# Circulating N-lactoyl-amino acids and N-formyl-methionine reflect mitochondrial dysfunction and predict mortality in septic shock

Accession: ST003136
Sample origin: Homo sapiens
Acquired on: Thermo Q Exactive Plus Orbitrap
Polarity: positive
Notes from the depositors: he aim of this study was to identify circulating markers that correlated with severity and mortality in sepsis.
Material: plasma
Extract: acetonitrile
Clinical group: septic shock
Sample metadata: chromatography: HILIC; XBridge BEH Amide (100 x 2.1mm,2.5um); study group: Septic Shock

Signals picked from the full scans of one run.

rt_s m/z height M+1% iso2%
393 413.035 5.6e5 19 17
393 252.977 5.0e5 - -
393 656.201 4.9e5 20 -
393 106.050 4.2e5 - -
393 149.056 2.7e5 - -
393 278.862 2.6e5 - -
393 250.038 2.3e5 - -
393 634.219 2.3e5 - -
393 248.022 2.2e5 - -
393 86.060 2.2e5 - -
393 235.951 2.2e5 - -
393 372.927 2.1e5 - -
393 651.245 2.0e5 - -
393 260.074 2.0e5 - -
393 158.913 1.9e5 - -
393 303.205 1.8e5 44 -
393 192.050 1.6e5 - -
393 492.875 1.6e5 - -
393 217.082 1.5e5 - -
395 292.114 3.4e5 - -
395 84.081 2.3e5 - -
395 278.098 1.7e5 - -
396 102.091 9.4e5 - -
396 231.098 7.0e5 8 -
396 241.070 6.9e5 22 -
396 262.104 4.2e5 12 -
396 75.055 3.9e5 - -
396 317.056 3.0e5 15 -
396 268.166 2.9e5 - -
396 309.130 2.4e5 25 -
396 305.098 2.4e5 - -
396 379.085 2.1e5 - -
396 277.085 1.9e5 - -
396 237.097 1.9e5 - -
396 165.100 1.6e5 - -
396 148.061 1.5e5 - -
396 280.140 1.3e5 - -
396 262.093 1.3e5 - -
397 118.086 1.5e6 - -
397 180.088 1.4e6 6 -
397 365.174 1.3e6 15 -
397 191.103 9.6e5 8 -
397 84.044 6.5e5 - -
397 374.129 5.5e5 11 -
397 247.129 5.4e5 - -
397 76.076 5.0e5 - -
397 407.214 4.8e5 - -
397 284.870 4.6e5 - -
397 104.071 3.9e5 - -
397 157.061 3.7e5 - -
397 176.067 3.6e5 - -
397 171.076 3.5e5 - -
397 286.151 2.5e5 - -
397 522.203 2.2e5 - -
397 133.061 2.1e5 - -
397 271.104 2.0e5 - -
397 111.055 2.0e5 - -
397 404.819 1.8e5 - -
397 306.852 1.8e5 - -
397 243.059 1.6e5 - -
397 302.135 1.6e5 - -
397 286.140 1.5e5 - -
397 90.055 1.4e5 - -
398 110.071 1.4e6 - -
398 221.077 9.8e5 - -
398 122.081 7.4e5 - -
398 128.954 7.2e5 - -
398 233.113 6.1e5 - -
398 162.076 4.4e5 - -
398 318.129 4.1e5 - -
398 74.096 3.2e5 - -
398 204.111 2.3e5 - -
398 125.071 1.9e5 - -
398 93.065 1.7e5 - -
398 109.060 1.6e5 - -
398 272.161 1.6e5 - -
398 337.143 1.4e5 - -
399 134.045 3.4e5 - -
400 315.061 2.1e6 - -
400 159.076 1.2e6 - -
400 143.082 8.3e5 - -
400 349.017 6.5e5 - -
400 75.947 4.5e5 - -
400 91.054 1.8e5 - -
402 129.066 1.0e6 - -
402 238.038 3.8e5 - -
402 721.103 3.6e5 - -
402 78.768 3.1e5 - -
402 74.060 2.8e5 - -
402 315.268 2.6e5 - -
402 101.071 2.0e5 - -
402 203.103 1.8e5 - -
403 953.173 1.6e6 37 -
403 114.055 1.5e6 - -
403 915.226 1.5e6 43 -
403 351.150 1.3e6 - -
403 429.011 1.1e6 - -
403 73.273 1.1e6 - -
403 88.039 8.8e5 - -
403 645.118 8.6e5 26 -
